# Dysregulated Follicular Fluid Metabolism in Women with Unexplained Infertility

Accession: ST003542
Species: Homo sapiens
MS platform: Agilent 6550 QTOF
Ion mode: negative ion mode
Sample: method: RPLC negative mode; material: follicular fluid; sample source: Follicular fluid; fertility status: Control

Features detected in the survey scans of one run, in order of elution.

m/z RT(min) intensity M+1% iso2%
148.887 17.38 2.1e3 - -
176.921 17.38 1.9e3 - -
190.888 17.38 1.9e3 - -
156.918 17.38 1.7e3 - -
178.920 17.38 1.6e3 - -
158.951 17.38 7.9e2 - -
110.906 17.38 7.5e2 - -
175.926 17.38 7.4e2 - -
264.776 17.38 5.1e2 - -
171.836 17.38 4.5e2 - -
180.877 17.38 4.0e2 - -
280.982 17.38 3.9e2 - -
131.933 17.41 1.2e3 - -
194.891 17.41 1.2e3 - -
133.931 17.41 9.3e2 - -
170.983 17.41 8.7e2 - -
196.889 17.41 5.4e2 - -
268.794 17.41 4.5e2 - -
236.798 17.41 3.5e2 - -
140.948 17.43 2.5e3 - -
192.889 17.43 1.9e3 - -
226.864 17.43 1.8e3 - -
178.880 17.43 1.3e3 - -
236.893 17.43 1.0e3 - -
136.889 17.43 9.5e2 - -
180.983 17.43 8.2e2 - -
129.889 17.43 6.0e2 - -
228.860 17.45 2.0e3 - -
176.883 17.45 1.3e3 - -
202.918 17.45 6.8e2 - -
198.953 17.45 4.7e2 - -
207.835 17.45 4.5e2 - -
168.945 17.46 1.2e3 - -
136.911 17.46 9.3e2 - -
186.872 17.46 5.7e2 - -
296.948 17.46 5.7e2 - -
238.889 17.46 4.9e2 - -
200.959 17.46 4.5e2 - -
125.870 17.46 4.3e2 - -
191.898 17.46 3.4e2 - -
210.894 17.48 2.4e3 - -
158.916 17.48 2.2e3 - -
212.891 17.48 1.3e3 - -
230.857 17.48 9.1e2 - -
141.866 17.48 5.2e2 - -
196.940 17.48 4.9e2 - -
122.983 17.48 4.2e2 - -
312.880 17.48 3.6e2 - -
225.842 17.48 3.5e2 - -
223.840 17.51 1.1e3 - -
236.897 17.51 8.1e2 - -
207.832 17.51 6.6e2 - -
263.844 17.51 2.4e2 - -
176.914 17.53 1.7e3 - -
184.873 17.53 8.9e2 - -
152.976 17.53 8.9e2 - -
202.957 17.53 7.2e2 - -
176.959 17.53 3.3e2 - -
302.984 17.53 2.4e2 - -
170.941 17.56 1.4e3 - -
220.923 17.56 1.4e3 - -
200.916 17.56 9.5e2 - -
246.918 17.56 3.2e2 - -
144.943 17.58 1.5e3 - -
184.947 17.58 1.0e3 - -
114.951 17.58 8.2e2 - -
220.843 17.58 6.0e2 - -
175.833 17.58 5.3e2 - -
178.954 17.58 3.4e2 - -
234.928 17.61 2.2e3 - -
158.948 17.61 1.5e3 - -
205.836 17.61 7.2e2 - -
116.948 17.61 6.7e2 - -
296.904 17.61 5.3e2 - -
312.875 17.61 5.2e2 - -
222.846 17.61 5.0e2 - -
258.759 17.61 3.9e2 - -
235.928 17.61 3.3e2 - -
172.922 17.63 2.5e3 - -
182.951 17.63 1.0e3 - -
131.887 17.63 5.9e2 - -
280.933 17.63 3.9e2 - -
154.955 17.64 1.5e3 - -
332.914 17.64 4.0e2 - -
330.914 17.66 2.6e3 - -
130.922 17.66 2.4e3 - -
176.833 17.66 1.8e3 - -
194.924 17.66 1.7e3 - -
154.958 17.66 1.2e3 - -
232.926 17.66 8.6e2 - -
216.917 17.66 7.1e2 - -
262.779 17.66 5.7e2 - -
157.949 17.66 3.3e2 - -
230.953 17.66 3.3e2 - -
208.898 17.68 1.8e3 - -
218.926 17.68 1.4e3 - -
272.902 17.68 8.9e2 - -
268.909 17.68 8.5e2 - -
159.849 17.68 4.8e2 - -
314.870 17.68 4.4e2 - -
252.988 17.68 4.2e2 - -
164.925 17.68 4.0e2 - -
214.888 17.68 3.9e2 - -
270.904 17.71 2.0e3 - -
188.978 17.71 7.8e2 - -
138.943 17.72 3.9e2 - -
238.892 17.72 3.5e2 - -
236.933 17.72 3.4e2 - -
208.932 17.74 6.5e2 - -
157.860 17.74 6.2e2 - -
170.987 17.74 5.8e2 - -
252.892 17.76 4.6e2 - -
268.794 17.77 4.8e2 - -
172.954 17.77 4.7e2 - -
214.922 17.81 4.6e2 - -
184.945 17.82 6.7e2 - -
157.953 17.82 4.7e2 - -
222.841 17.84 4.4e2 - -
236.903 17.87 6.8e2 - -
162.997 17.87 5.0e2 - -
280.936 17.87 4.6e2 - -
170.984 17.87 4.0e2 - -
252.991 17.87 3.7e2 - -
152.978 17.90 6.4e2 - -
202.800 17.90 5.1e2 - -
220.983 17.90 4.8e2 - -
220.843 17.90 3.8e2 - -
230.839 17.90 3.6e2 - -
332.908 17.90 3.1e2 - -
230.984 17.92 4.1e2 - -
212.886 17.94 5.4e2 - -
110.905 17.94 5.4e2 - -
348.880 17.94 4.1e2 - -
254.936 17.95 7.5e2 - -
168.848 17.95 6.4e2 - -
252.939 17.97 9.4e2 - -
122.891 17.97 5.7e2 - -
217.846 17.97 5.5e2 - -
154.990 17.97 3.3e2 - -
220.924 18.00 1.1e3 - -
170.842 18.00 7.1e2 - -
272.903 18.00 6.9e2 - -
168.833 18.00 6.6e2 - -
312.880 18.02 5.8e2 - -
406.895 18.04 8.1e2 - -
214.923 18.04 3.4e2 - -
184.870 18.05 6.2e2 - -
220.841 18.07 5.2e2 - -
152.972 18.07 4.5e2 - -
331.915 18.07 4.3e2 - -
188.979 18.07 3.9e2 - -
259.812 18.12 1.3e3 - -
112.904 18.12 3.1e2 - -
175.836 18.17 8.0e2 - -
131.887 18.17 4.9e2 - -
218.985 18.17 4.3e2 - -
152.977 18.17 4.3e2 - -
348.885 18.17 2.8e2 - -
141.884 18.20 7.8e2 - -
138.917 18.20 7.1e2 - -
180.969 18.22 4.5e2 - -
134.865 18.23 1.0e3 - -
230.840 18.23 3.9e2 - -
170.879 18.25 9.6e2 - -
205.832 18.27 6.1e2 - -
165.834 18.27 5.2e2 - -
220.923 18.30 7.9e2 - -
154.952 18.31 7.5e2 - -
136.862 18.31 4.5e2 - -
254.767 18.31 3.0e2 - -
202.798 18.33 6.2e2 - -
312.878 18.33 4.0e2 - -
125.872 18.33 3.4e2 - -
117.925 18.33 3.0e2 - -
205.836 18.35 5.3e2 - -
216.918 18.35 3.5e2 - -
220.839 18.36 3.9e2 - -
264.775 18.40 4.5e2 - -
206.820 18.40 2.7e2 - -
204.988 18.41 4.1e2 - -
164.923 18.41 4.1e2 - -
110.905 18.43 6.8e2 - -
141.886 18.46 1.3e3 - -
252.937 18.46 7.8e2 - -
180.984 18.46 2.8e2 - -
140.914 18.49 7.8e2 - -
158.945 18.49 4.5e2 - -
168.832 18.51 4.9e2 - -
168.846 18.53 3.6e2 - -
272.898 18.54 4.4e2 - -
346.885 18.56 7.3e2 - -
205.836 18.56 6.4e2 - -
230.983 18.56 4.3e2 - -
312.880 18.56 4.0e2 - -
254.764 18.56 3.8e2 - -
158.890 18.59 1.1e3 - -
170.840 18.59 5.7e2 - -
182.951 18.59 4.2e2 - -
176.913 18.63 4.9e2 - -
220.843 18.64 5.2e2 - -
228.844 18.64 4.1e2 - -
160.912 18.66 7.3e2 - -
232.922 18.66 6.2e2 - -
150.881 18.69 5.8e2 - -
218.927 18.69 5.6e2 - -
202.800 18.69 4.8e2 - -
122.891 18.69 4.2e2 - -
177.839 18.69 4.0e2 - -
132.882 18.71 1.5e3 - -
179.839 18.71 5.8e2 - -
207.833 18.71 5.8e2 - -
168.838 18.71 4.8e2 - -
116.948 18.71 4.2e2 - -
162.999 18.71 3.8e2 - -
150.858 18.72 1.2e3 - -
192.883 18.72 9.0e2 - -
332.914 18.72 4.7e2 - -
180.987 18.72 4.1e2 - -
331.918 18.72 3.8e2 - -
204.988 18.72 3.1e2 - -
152.880 18.74 6.5e2 - -
114.951 18.74 3.3e2 - -
262.779 18.76 7.1e2 - -
268.909 18.76 4.7e2 - -
150.860 18.79 1.2e3 - -
164.924 18.79 5.8e2 - -
125.871 18.79 3.3e2 - -
155.860 18.81 8.5e2 - -
272.901 18.81 6.6e2 - -
184.947 18.81 6.0e2 - -
171.016 18.81 3.7e2 - -
182.951 18.81 3.6e2 - -
118.027 18.82 5.2e2 - -
202.956 18.82 4.1e2 - -
253.823 18.82 3.9e2 - -
256.763 18.86 6.9e2 - -
150.885 18.86 6.0e2 - -
228.857 18.86 3.0e2 - -
143.885 18.89 7.7e2 - -
190.885 18.89 4.8e2 - -
222.840 18.89 3.9e2 - -
157.857 18.91 5.6e2 - -
170.881 18.91 5.4e2 - -
168.846 18.91 4.8e2 - -
268.795 18.91 3.8e2 - -
134.913 18.92 1.1e3 - -
134.864 18.92 8.9e2 - -
158.918 18.92 7.0e2 - -
258.760 18.92 5.3e2 - -
159.844 18.94 7.7e2 - -
232.921 18.94 6.1e2 - -
268.910 18.94 5.2e2 - -
152.856 18.94 4.5e2 - -
346.887 18.96 7.2e2 - -
152.880 18.96 7.0e2 - -
176.914 18.96 6.1e2 - -
212.891 18.96 5.1e2 - -
254.984 18.96 2.9e2 - -
348.886 18.99 5.7e2 - -
177.840 18.99 3.9e2 - -
242.984 18.99 3.3e2 - -
110.904 19.01 5.6e2 - -
216.919 19.01 4.3e2 - -
218.986 19.01 2.8e2 - -
172.955 19.02 4.8e2 - -
266.793 19.06 3.7e2 - -
122.892 19.07 5.5e2 - -
125.871 19.09 3.0e2 - -
202.797 19.11 4.7e2 - -
331.915 19.11 4.0e2 - -
272.903 19.12 6.3e2 - -
256.816 19.12 3.6e2 - -
182.952 19.12 3.2e2 - -
154.954 19.14 6.7e2 - -
170.843 19.14 6.2e2 - -
242.984 19.14 5.4e2 - -
129.890 19.16 5.7e2 - -
192.986 19.16 4.9e2 - -
154.948 19.19 7.7e2 - -
217.847 19.19 4.5e2 - -
312.878 19.21 5.2e2 - -
190.888 19.21 4.6e2 - -
136.862 19.21 3.7e2 - -
144.943 19.22 7.6e2 - -
112.903 19.22 5.3e2 - -
180.986 19.22 4.9e2 - -
256.820 19.22 3.3e2 - -
192.885 19.25 7.4e2 - -
264.776 19.25 5.2e2 - -
204.823 19.25 3.8e2 - -
203.795 19.27 1.2e3 - -
134.915 19.27 9.5e2 - -
232.924 19.27 8.6e2 - -
158.949 19.27 7.8e2 - -
212.888 19.27 5.8e2 - -
157.861 19.27 4.8e2 - -
270.906 19.29 1.2e3 - -
152.975 19.29 3.9e2 - -
314.875 19.29 3.6e2 - -
234.927 19.30 1.4e3 - -
270.903 19.30 1.3e3 - -
170.835 19.30 6.4e2 - -
170.942 19.30 5.8e2 - -
254.766 19.30 5.0e2 - -
132.883 19.32 1.3e3 - -
220.923 19.32 7.1e2 - -
208.931 19.34 7.0e2 - -
210.929 19.34 4.1e2 - -
164.925 19.34 3.9e2 - -
332.916 19.34 3.2e2 - -
261.811 19.34 2.7e2 - -
117.927 19.35 5.6e2 - -
214.922 19.35 2.8e2 - -
346.884 19.39 6.8e2 - -
140.915 19.39 5.9e2 - -
173.837 19.39 5.6e2 - -
165.837 19.39 3.9e2 - -
130.991 19.39 3.5e2 - -
173.840 19.40 7.9e2 - -
116.994 19.40 4.0e2 - -
158.920 19.42 5.9e2 - -
202.798 19.42 4.1e2 - -
223.835 19.45 8.6e2 - -
220.843 19.45 5.0e2 - -
220.839 19.47 4.5e2 - -
258.817 19.47 3.9e2 - -
346.888 19.48 7.3e2 - -
150.884 19.48 6.6e2 - -
170.836 19.50 6.5e2 - -
230.986 19.50 4.5e2 - -
202.957 19.50 3.5e2 - -
136.861 19.52 4.5e2 - -
218.928 19.52 3.6e2 - -
118.027 19.53 5.3e2 - -
332.914 19.53 3.9e2 - -
136.889 19.55 9.9e2 - -
205.836 19.55 7.6e2 - -
314.876 19.55 3.4e2 - -
254.934 19.58 8.3e2 - -
252.940 19.58 7.7e2 - -
162.017 19.58 5.9e2 - -
144.943 19.60 6.2e2 - -
155.860 19.62 1.1e3 - -
173.834 19.65 6.0e2 - -
268.796 19.65 4.1e2 - -
190.887 19.65 3.4e2 - -
130.990 19.65 2.9e2 - -
331.917 19.66 4.0e2 - -
406.897 19.70 7.4e2 - -
264.778 19.70 5.3e2 - -
138.916 19.70 4.7e2 - -
242.984 19.70 4.6e2 - -
217.844 19.70 4.2e2 - -
122.892 19.70 4.0e2 - -
150.855 19.71 5.7e2 - -
184.947 19.71 5.6e2 - -
165.833 19.71 5.4e2 - -
208.929 19.71 5.1e2 - -
170.943 19.71 5.0e2 - -
170.829 19.71 4.8e2 - -
312.878 19.73 5.0e2 - -
180.982 19.73 3.7e2 - -
168.832 19.75 6.0e2 - -
150.883 19.75 4.8e2 - -
346.886 19.78 6.8e2 - -
177.839 19.78 5.7e2 - -
175.833 19.78 5.1e2 - -
179.838 19.78 4.1e2 - -
204.822 19.78 3.9e2 - -
266.797 19.78 3.1e2 - -
110.907 19.80 6.1e2 - -
176.914 19.85 5.9e2 - -
136.888 19.86 1.0e3 - -
168.830 19.86 5.4e2 - -
158.918 19.88 4.9e2 - -
331.916 19.88 3.8e2 - -
220.922 19.90 4.9e2 - -
210.896 19.91 1.0e3 - -
176.910 19.91 5.0e2 - -
258.761 19.91 3.8e2 - -
126.902 19.91 3.6e2 - -
208.899 19.93 6.7e2 - -
222.840 19.93 4.4e2 - -
194.925 19.95 8.4e2 - -
122.892 19.95 5.5e2 - -
144.942 19.95 4.0e2 - -
270.903 19.98 1.1e3 - -
223.837 19.98 8.0e2 - -
218.930 19.98 3.6e2 - -
140.916 20.00 4.9e2 - -
140.912 20.01 5.4e2 - -
184.946 20.01 4.0e2 - -
176.916 20.04 3.5e2 - -
268.791 20.04 3.4e2 - -
175.836 20.06 6.5e2 - -
210.893 20.06 6.1e2 - -
165.834 20.06 4.6e2 - -
212.890 20.06 4.1e2 - -
115.918 20.08 5.0e2 - -
270.905 20.09 9.8e2 - -
